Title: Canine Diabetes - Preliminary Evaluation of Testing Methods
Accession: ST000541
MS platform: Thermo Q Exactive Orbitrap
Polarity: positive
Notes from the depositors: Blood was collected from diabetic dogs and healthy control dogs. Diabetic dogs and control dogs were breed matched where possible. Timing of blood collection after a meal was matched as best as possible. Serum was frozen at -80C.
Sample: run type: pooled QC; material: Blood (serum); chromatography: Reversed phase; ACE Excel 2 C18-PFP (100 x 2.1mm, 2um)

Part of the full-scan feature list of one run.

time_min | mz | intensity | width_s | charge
0.70 | 198.087 | 2.4e6 | 2 | 1
0.70 | 110.071 | 1.1e6 | 2 | 1
0.70 | 158.961 | 9.6e5 | 4 | -
0.70 | 88.039 | 9.4e5 | 2 | -
0.70 | 152.082 | 9.2e5 | 2 | 1
0.71 | 170.092 | 6.4e7 | 2 | 1
0.71 | 134.045 | 1.9e7 | 2 | 1
0.71 | 99.531 | 3.6e6 | 3 | -
0.71 | 79.018 | 2.0e6 | 3 | -
0.71 | 116.034 | 1.5e6 | 2 | 1
0.71 | 158.003 | 1.1e6 | 4 | -
0.71 | 90.526 | 5.5e6 | 3 | -
0.71 | 124.087 | 1.2e6 | 2 | -
0.71 | 90.055 | 1.5e7 | 2 | 1
0.72 | 120.065 | 1.4e7 | 2 | -
0.72 | 262.997 | 1.1e7 | 2 | 1
0.72 | 281.008 | 2.3e6 | 2 | 1
0.72 | 235.002 | 2.2e6 | 2 | 1
0.72 | 102.055 | 1.1e6 | 2 | 1
0.72 | 132.065 | 1.5e7 | 2 | 1
0.73 | 121.068 | 5.2e6 | 4 | -
0.73 | 119.081 | 1.1e6 | 4 | 1
0.74 | 241.129 | 5.8e6 | 2 | 1
0.75 | 148.060 | 8.0e6 | 3 | 1
0.77 | 172.956 | 9.4e5 | 4 | -
0.77 | 176.103 | 1.5e7 | 2 | 1
0.77 | 159.076 | 2.9e6 | 2 | 1
0.77 | 118.086 | 3.2e6 | 8 | -
0.78 | 125.986 | 3.7e6 | 71 | 1
0.78 | 143.997 | 2.6e6 | 70 | -
0.78 | 87.044 | 1.5e6 | 3 | 1
0.80 | 104.071 | 2.0e7 | 3 | 1
0.84 | 116.071 | 3.4e7 | 2 | 1
0.84 | 140.068 | 1.1e6 | 4 | 1
0.88 | 141.958 | 5.7e6 | 65 | -
0.88 | 159.969 | 3.9e6 | 65 | 1
0.88 | 182.985 | 3.1e6 | 65 | -
0.88 | 157.077 | 9.2e5 | 2 | 1
0.89 | 135.095 | 3.7e7 | 2 | 1
0.89 | 162.076 | 1.3e7 | 2 | 1
0.89 | 144.065 | 9.7e5 | 2 | 1
0.91 | 114.066 | 3.8e7 | 2 | 1
0.91 | 104.070 | 1.3e7 | 2 | 1
0.91 | 227.124 | 6.1e6 | 2 | 1
0.91 | 249.106 | 3.1e6 | 2 | 1
0.91 | 136.048 | 3.4e6 | 3 | 1
0.95 | 139.042 | 3.7e6 | 2 | 1
0.95 | 161.024 | 2.3e6 | 2 | 1
1.02 | 269.062 | 1.0e7 | 3 | 1
1.02 | 136.043 | 2.8e6 | 2 | 1
1.10 | 140.068 | 1.1e6 | 36 | -
1.10 | 118.086 | 3.2e7 | 2 | 1
1.10 | 72.081 | 1.7e6 | 2 | 1
1.27 | 99.531 | 5.7e6 | 65 | -
1.28 | 90.526 | 8.8e6 | 64 | -
1.28 | 102.034 | 1.6e6 | 62 | -
1.28 | 167.013 | 9.3e5 | 69 | 1
1.37 | 150.058 | 2.0e7 | 3 | 1
1.37 | 133.032 | 1.9e6 | 3 | 1
1.39 | 88.023 | 2.3e6 | 65 | -
1.40 | 139.982 | 1.0e6 | 65 | -
1.45 | 129.052 | 1.3e6 | 3 | 1
1.57 | 118.943 | 9.2e5 | 65 | -
1.57 | 105.037 | 2.2e6 | 4 | 1
1.57 | 227.076 | 9.9e5 | 4 | 1
1.61 | 79.018 | 3.0e6 | 65 | -
1.78 | 84.960 | 9.2e5 | 66 | -
1.81 | 102.970 | 1.4e6 | 65 | -
1.84 | 139.042 | 9.6e5 | 8 | 1
1.84 | 276.986 | 9.7e5 | 8 | -
1.84 | 157.020 | 2.1e6 | 8 | -
1.85 | 136.507 | 1.1e6 | 7 | -
1.85 | 145.513 | 6.9e6 | 8 | -
1.85 | 154.518 | 5.3e6 | 7 | 2
1.85 | 287.979 | 1.1e6 | 7 | 1
1.86 | 166.026 | 1.5e6 | 6 | 2
1.86 | 423.007 | 1.3e6 | 5 | -
1.88 | 215.016 | 1.2e8 | 4 | 1
1.88 | 210.060 | 1.0e8 | 4 | 1
1.88 | 193.034 | 2.7e7 | 4 | 1
1.88 | 308.020 | 2.0e7 | 3 | 2
1.88 | 212.007 | 1.3e7 | 5 | 2
1.88 | 238.091 | 9.8e6 | 4 | 1
1.88 | 407.042 | 7.4e6 | 4 | 1
1.88 | 111.008 | 4.2e6 | 3 | 1
1.88 | 311.030 | 4.1e6 | 3 | -
1.88 | 438.979 | 2.2e6 | 4 | 1
1.88 | 409.019 | 1.4e6 | 4 | 1
1.88 | 230.990 | 1.3e6 | 4 | 1
1.88 | 615.034 | 1.1e6 | 4 | 1
1.88 | 413.063 | 1.0e6 | 3 | -
1.88 | 129.018 | 7.5e7 | 4 | 1
1.88 | 147.029 | 4.4e7 | 4 | 1
1.88 | 175.023 | 4.0e7 | 4 | 1
1.88 | 157.013 | 1.6e7 | 4 | 1
1.88 | 139.002 | 1.1e7 | 4 | 1
1.88 | 221.036 | 8.7e6 | 4 | -
1.88 | 216.080 | 8.3e6 | 4 | -
1.88 | 134.035 | 5.3e6 | 4 | -
1.88 | 118.086 | 4.2e6 | 11 | 1
1.88 | 152.045 | 3.5e6 | 4 | -
1.88 | 181.043 | 3.2e6 | 3 | -
1.88 | 199.054 | 2.1e6 | 4 | -
1.88 | 83.060 | 1.8e6 | 7 | -
1.88 | 163.033 | 1.2e6 | 4 | -
1.88 | 437.972 | 1.0e6 | 4 | -
1.88 | 252.070 | 1.0e6 | 3 | -
2.08 | 90.526 | 7.1e6 | 15 | -
2.08 | 79.018 | 2.7e6 | 16 | -
2.09 | 143.997 | 2.3e6 | 15 | -
2.09 | 84.960 | 9.8e5 | 15 | -
2.09 | 88.023 | 2.2e6 | 15 | -
2.09 | 118.943 | 9.3e5 | 16 | -
2.12 | 141.958 | 4.4e6 | 16 | 1
2.12 | 125.986 | 3.5e6 | 15 | -
2.12 | 159.969 | 3.3e6 | 15 | 1
2.12 | 182.985 | 2.1e6 | 15 | -
2.13 | 102.970 | 1.6e6 | 15 | -
2.13 | 139.982 | 9.6e5 | 15 | -
2.17 | 222.971 | 2.6e6 | 4 | 1
2.17 | 119.525 | 1.9e6 | 3 | -
2.18 | 132.102 | 2.9e7 | 4 | 1
2.19 | 86.096 | 1.8e6 | 3 | 1
2.20 | 140.068 | 1.2e6 | 27 | -
2.20 | 160.994 | 1.4e6 | 5 | -
2.20 | 289.051 | 9.9e5 | 5 | -
2.21 | 142.522 | 6.0e6 | 5 | -
2.21 | 329.039 | 6.0e6 | 5 | 1
2.21 | 289.003 | 2.1e6 | 5 | -
2.21 | 269.045 | 1.7e6 | 4 | 1
2.21 | 144.017 | 1.7e6 | 5 | -
2.21 | 204.038 | 1.1e6 | 4 | 2
2.21 | 203.542 | 1.1e6 | 4 | -
2.21 | 194.977 | 1.0e6 | 6 | -
2.21 | 145.029 | 1.4e8 | 4 | 1
2.21 | 142.021 | 6.6e7 | 5 | -
2.21 | 299.006 | 6.2e6 | 5 | -
2.21 | 150.007 | 5.1e6 | 6 | -
2.21 | 179.004 | 1.1e6 | 6 | -
2.21 | 191.022 | 1.0e6 | 6 | -
2.21 | 85.011 | 9.9e5 | 4 | -
2.22 | 105.037 | 5.7e8 | 4 | 1
2.22 | 87.026 | 1.6e7 | 4 | 1
2.22 | 143.018 | 5.9e6 | 5 | -
2.22 | 106.036 | 4.8e6 | 4 | -
2.22 | 227.076 | 9.8e5 | 3 | -
2.22 | 123.047 | 1.1e7 | 4 | 1
2.22 | 203.040 | 7.5e6 | 4 | -
2.22 | 140.074 | 8.1e6 | 5 | -
2.22 | 297.998 | 1.4e6 | 5 | -
2.23 | 151.007 | 1.5e6 | 5 | -
2.25 | 206.999 | 3.7e6 | 8 | 1
2.26 | 110.519 | 1.0e7 | 4 | 1
2.26 | 101.514 | 1.6e6 | 4 | -
2.26 | 122.027 | 1.5e6 | 4 | -
2.47 | 142.164 | 3.3e7 | 4 | 1
2.47 | 96.159 | 1.2e6 | 4 | -
2.47 | 141.158 | 3.9e6 | 4 | -
2.50 | 125.986 | 3.9e6 | 276 | -
2.50 | 132.102 | 2.9e7 | 4 | 1
2.50 | 137.119 | 1.6e6 | 4 | -
2.51 | 138.122 | 6.7e7 | 4 | 1
2.51 | 141.958 | 4.8e6 | 221 | -
2.51 | 91.113 | 4.1e6 | 4 | -
2.51 | 86.096 | 1.5e6 | 4 | 1
2.70 | 210.060 | 2.3e6 | 16 | 1
2.70 | 129.018 | 1.2e6 | 16 | -
2.70 | 215.016 | 1.2e6 | 15 | -
2.72 | 145.513 | 9.4e5 | 16 | -
3.31 | 159.969 | 3.4e6 | 217 | -
3.32 | 139.982 | 1.0e6 | 257 | -
3.32 | 88.023 | 2.5e6 | 218 | -
3.34 | 188.101 | 1.9e7 | 4 | 1
3.34 | 182.081 | 1.1e7 | 4 | 1
3.34 | 171.074 | 1.4e6 | 4 | 1
3.69 | 118.942 | 1.1e6 | 206 | -
3.69 | 136.953 | 9.5e5 | 204 | -
3.77 | 144.065 | 2.7e6 | 5 | 1
4.53 | 79.018 | 3.2e6 | 226 | -
4.94 | 143.997 | 2.6e6 | 241 | -
5.03 | 148.976 | 1.4e6 | 200 | -
5.05 | 120.981 | 1.4e6 | 199 | -
5.07 | 84.960 | 1.4e6 | 204 | -
5.17 | 102.970 | 2.5e6 | 201 | -
5.17 | 105.037 | 1.2e6 | 21 | -
5.52 | 105.037 | 1.1e6 | 27 | -
5.93 | 182.985 | 3.1e6 | 70 | -
6.24 | 172.106 | 7.5e7 | 3 | 1
6.24 | 126.101 | 8.5e6 | 3 | 1
6.24 | 120.081 | 4.5e6 | 3 | 1
6.24 | 171.103 | 3.1e6 | 3 | -
6.24 | 166.086 | 3.8e7 | 3 | 1
6.24 | 83.060 | 5.4e6 | 4 | 1
6.25 | 99.531 | 7.3e6 | 140 | -
6.25 | 140.068 | 1.5e6 | 10 | -
6.46 | 189.055 | 9.5e6 | 3 | 1
6.46 | 149.063 | 2.3e6 | 2 | 1
6.46 | 105.037 | 1.2e6 | 18 | 1
6.52 | 157.083 | 1.1e6 | 5 | 1
6.56 | 122.547 | 3.8e6 | 1 | -
6.56 | 81.520 | 3.7e6 | 34 | -
6.60 | 194.117 | 1.5e6 | 13 | -
6.63 | 137.009 | 1.1e6 | 2 | 1
6.64 | 217.104 | 1.1e6 | 2 | 1
6.64 | 195.122 | 9.2e5 | 2 | 1
6.73 | 158.961 | 1.2e6 | 68 | -
6.78 | 81.520 | 3.9e6 | 8 | -
6.82 | 135.101 | 1.4e6 | 2 | 1
6.82 | 157.083 | 1.3e6 | 2 | 1
6.88 | 105.037 | 9.7e7 | 2 | 1
6.88 | 87.026 | 2.6e6 | 2 | 1
6.88 | 133.032 | 1.7e6 | 2 | 1
6.88 | 89.507 | 9.3e5 | 48 | -
6.88 | 90.526 | 1.8e7 | 313 | -
6.88 | 136.025 | 3.0e6 | 3 | 1
6.88 | 234.994 | 2.4e6 | 3 | 1
6.88 | 124.517 | 2.2e6 | 3 | 1
6.89 | 81.520 | 5.0e6 | 12 | -
6.89 | 98.512 | 4.0e6 | 293 | -
7.04 | 81.520 | 5.0e6 | 3 | -
7.06 | 81.520 | 5.0e6 | 3 | -
7.07 | 114.091 | 1.4e6 | 3 | 1
7.14 | 81.520 | 5.3e6 | 2 | -
7.21 | 81.520 | 5.5e6 | 4 | -
7.22 | 81.520 | 5.4e6 | 1 | -
7.25 | 81.520 | 5.7e6 | 2 | -
7.28 | 105.037 | 4.5e6 | 2 | 1
7.28 | 188.522 | 2.1e6 | 2 | 2
7.28 | 314.089 | 1.6e6 | 2 | 1
7.28 | 319.045 | 9.8e5 | 2 | 1
7.28 | 81.520 | 5.7e6 | 2 | -
7.32 | 81.520 | 5.7e6 | 2 | -
7.33 | 150.127 | 2.4e6 | 4 | 1
7.35 | 140.068 | 1.8e6 | 3 | 1
7.35 | 105.037 | 4.7e6 | 2 | 1
7.35 | 188.522 | 3.7e6 | 2 | 2
7.35 | 314.089 | 2.6e6 | 2 | 1
7.35 | 319.045 | 1.2e6 | 2 | 1
7.39 | 205.032 | 1.4e6 | 2 | 1
7.41 | 81.520 | 6.2e6 | 5 | -
7.46 | 91.027 | 1.3e6 | 311 | -
7.46 | 89.507 | 9.2e5 | 1 | -
7.49 | 89.507 | 9.5e5 | 3 | -
7.53 | 70.012 | 1.0e6 | 252 | -
7.56 | 81.520 | 6.5e6 | 5 | -
7.58 | 171.099 | 2.9e6 | 9 | -
7.58 | 149.117 | 1.8e6 | 9 | 1
7.60 | 81.520 | 6.9e6 | 5 | -
7.62 | 89.507 | 1.0e6 | 7 | -
7.63 | 208.115 | 2.6e8 | 2 | 1
7.63 | 191.089 | 5.8e7 | 2 | 1
7.63 | 83.060 | 1.5e7 | 3 | 1
7.64 | 111.039 | 9.6e6 | 3 | -
7.64 | 207.110 | 7.9e6 | 2 | -
7.64 | 230.097 | 4.9e6 | 2 | 1
7.64 | 118.086 | 2.9e6 | 3 | 1
7.64 | 190.083 | 1.8e6 | 2 | -
7.64 | 162.110 | 1.6e6 | 2 | 1
7.64 | 132.077 | 1.4e6 | 2 | -
7.64 | 415.223 | 1.3e6 | 1 | 1
7.64 | 147.066 | 9.6e5 | 2 | -
7.64 | 205.097 | 4.4e7 | 2 | 1
7.64 | 188.070 | 1.1e7 | 2 | 1
7.73 | 145.035 | 1.4e6 | 210 | -
7.74 | 89.507 | 1.1e6 | 9 | -
7.77 | 81.520 | 7.2e6 | 12 | -
7.79 | 89.507 | 1.0e6 | 2 | -
7.82 | 130.159 | 1.1e6 | 3 | 1
7.82 | 89.507 | 1.1e6 | 1 | -
7.84 | 249.058 | 3.4e6 | 2 | 1
7.85 | 89.507 | 1.0e6 | 1 | -
7.86 | 89.507 | 1.0e6 | 2 | -
7.88 | 198.106 | 4.9e7 | 2 | 1
7.88 | 180.070 | 2.9e6 | 2 | 2
7.92 | 81.520 | 7.8e6 | 9 | -
7.94 | 216.138 | 9.2e5 | 2 | 1
7.95 | 89.507 | 1.1e6 | 6 | -
8.01 | 89.507 | 1.1e6 | 2 | -
8.03 | 89.507 | 1.1e6 | 1 | -
8.05 | 89.507 | 1.1e6 | 3 | -
8.09 | 89.507 | 1.2e6 | 2 | -
8.11 | 220.115 | 4.9e6 | 2 | 1
8.11 | 217.097 | 1.2e6 | 2 | 1
8.15 | 89.507 | 1.2e6 | 1 | -
8.17 | 89.507 | 1.2e6 | 3 | -
8.22 | 89.507 | 1.2e6 | 2 | -
8.24 | 234.131 | 4.2e6 | 2 | 1
8.24 | 231.112 | 1.2e6 | 2 | 1
8.26 | 89.507 | 1.2e6 | 3 | -
8.30 | 89.507 | 1.2e6 | 2 | -
8.35 | 89.507 | 1.2e6 | 3 | -
8.35 | 81.520 | 9.3e6 | 31 | -
8.36 | 234.131 | 9.5e5 | 2 | 1
8.44 | 89.507 | 1.2e6 | 3 | -
8.46 | 89.507 | 1.3e6 | 4 | -
8.51 | 138.013 | 3.0e6 | 3 | -
8.51 | 256.078 | 2.5e6 | 2 | 1
8.51 | 160.024 | 2.0e6 | 2 | 1
8.51 | 150.022 | 1.5e6 | 3 | 2
8.52 | 134.044 | 5.5e7 | 2 | 1
8.52 | 149.521 | 1.5e7 | 3 | 1
8.52 | 178.034 | 1.2e7 | 2 | 1
8.52 | 197.008 | 3.0e6 | 2 | 1
8.52 | 116.034 | 2.8e6 | 2 | 1
8.52 | 132.029 | 2.3e6 | 2 | 1
8.52 | 88.039 | 2.0e6 | 2 | 1
8.52 | 129.007 | 1.7e6 | 3 | -
8.52 | 127.526 | 1.2e6 | 3 | -
8.52 | 170.034 | 1.2e6 | 3 | 2
8.54 | 245.128 | 1.8e6 | 2 | 1
8.55 | 89.507 | 1.1e6 | 3 | -
8.56 | 89.507 | 1.3e6 | 2 | -
8.65 | 89.507 | 1.3e6 | 4 | -
8.68 | 189.065 | 1.3e6 | 2 | 1
8.68 | 89.507 | 1.2e6 | 2 | -
8.69 | 167.083 | 1.1e7 | 2 | 1
8.73 | 89.507 | 1.3e6 | 2 | -
8.77 | 185.114 | 1.2e7 | 4 | 1
8.77 | 163.132 | 1.2e7 | 3 | 1
8.77 | 180.159 | 1.5e6 | 3 | 1
8.78 | 89.507 | 1.3e6 | 2 | -
8.78 | 107.070 | 1.1e6 | 3 | 1
8.78 | 142.070 | 1.1e6 | 3 | -
8.82 | 89.507 | 1.3e6 | 2 | -
8.85 | 89.507 | 1.3e6 | 4 | -
8.91 | 239.088 | 1.6e6 | 3 | 1
8.93 | 89.507 | 1.3e6 | 5 | -
8.97 | 167.012 | 6.1e6 | 273 | 1
9.01 | 89.507 | 1.3e6 | 1 | -
9.05 | 89.507 | 1.4e6 | 6 | -
9.15 | 89.507 | 1.4e6 | 3 | -
9.19 | 89.507 | 1.4e6 | 3 | -
9.22 | 89.507 | 1.4e6 | 2 | -
9.23 | 155.059 | 1.6e6 | 2 | 2
9.24 | 89.507 | 1.3e6 | 1 | -
9.26 | 89.507 | 1.4e6 | 1 | -
9.30 | 89.507 | 1.4e6 | 1 | -
9.33 | 89.507 | 1.3e6 | 2 | -
9.35 | 191.127 | 3.5e6 | 3 | 1
9.35 | 101.060 | 1.2e6 | 3 | -
9.36 | 213.109 | 3.8e6 | 3 | 1
9.36 | 89.507 | 1.5e6 | 2 | -
9.42 | 89.507 | 1.4e6 | 3 | -
9.46 | 104.030 | 1.7e6 | 227 | -
9.47 | 89.507 | 1.4e6 | 3 | -
9.56 | 89.507 | 1.4e6 | 3 | -
9.59 | 89.507 | 1.5e6 | 1 | -
9.60 | 81.520 | 9.8e6 | 159 | -
9.62 | 89.507 | 1.5e6 | 2 | -
9.64 | 89.507 | 1.4e6 | 1 | -
9.67 | 89.507 | 1.4e6 | 2 | -
9.69 | 89.507 | 1.4e6 | 1 | -
9.72 | 89.507 | 1.3e6 | 1 | -
9.74 | 89.507 | 1.4e6 | 2 | -
9.78 | 89.507 | 1.5e6 | 2 | -
9.80 | 89.507 | 1.4e6 | 1 | -
9.82 | 102.535 | 5.6e6 | 228 | -
9.84 | 89.507 | 1.3e6 | 1 | -
9.86 | 89.507 | 1.3e6 | 2 | -
9.88 | 102.034 | 6.6e7 | 228 | -
9.88 | 89.507 | 1.4e6 | 1 | -
9.89 | 94.045 | 1.8e6 | 324 | -
9.93 | 89.507 | 1.3e6 | 3 | -
10.08 | 89.507 | 1.3e6 | 1 | -
10.10 | 89.507 | 1.3e6 | 1 | -
10.13 | 89.507 | 1.4e6 | 3 | -
10.17 | 89.507 | 1.3e6 | 1 | -
10.24 | 89.507 | 1.3e6 | 1 | -
10.25 | 89.507 | 1.2e6 | 1 | -
10.37 | 89.507 | 1.3e6 | 7 | -
10.38 | 89.507 | 1.2e6 | 3 | -
10.44 | 89.507 | 1.3e6 | 1 | -
10.47 | 427.265 | 1.2e6 | 2 | 1
10.53 | 89.507 | 1.0e6 | 2 | -
10.54 | 244.190 | 1.6e6 | 2 | 1
10.57 | 89.507 | 1.1e6 | 3 | -
10.59 | 427.265 | 2.1e6 | 2 | 1
10.62 | 227.163 | 1.2e6 | 2 | 1
10.63 | 89.507 | 1.2e6 | 4 | -
10.70 | 89.507 | 1.1e6 | 1 | -
10.72 | 89.507 | 1.1e6 | 2 | -
10.75 | 89.507 | 1.2e6 | 3 | -
10.79 | 89.507 | 1.1e6 | 1 | -
10.83 | 89.507 | 1.1e6 | 4 | -
10.85 | 246.242 | 1.4e6 | 2 | 1
10.88 | 148.549 | 9.5e5 | 2 | -
10.88 | 130.086 | 4.1e7 | 2 | 1
10.88 | 132.102 | 2.5e7 | 2 | 1
10.88 | 176.091 | 1.9e7 | 2 | 1
10.88 | 126.554 | 4.6e6 | 2 | -
10.88 | 158.081 | 3.4e6 | 2 | 1
10.88 | 112.075 | 1.3e6 | 2 | 1
10.88 | 215.578 | 1.1e6 | 2 | 2
10.88 | 147.068 | 6.5e6 | 2 | 1
10.88 | 169.062 | 3.3e6 | 2 | 1
10.88 | 135.560 | 3.1e6 | 2 | -
10.88 | 199.107 | 1.1e6 | 2 | -
10.90 | 89.507 | 1.1e6 | 2 | -
10.95 | 331.247 | 4.4e6 | 2 | 1
10.95 | 226.127 | 2.0e6 | 2 | 2
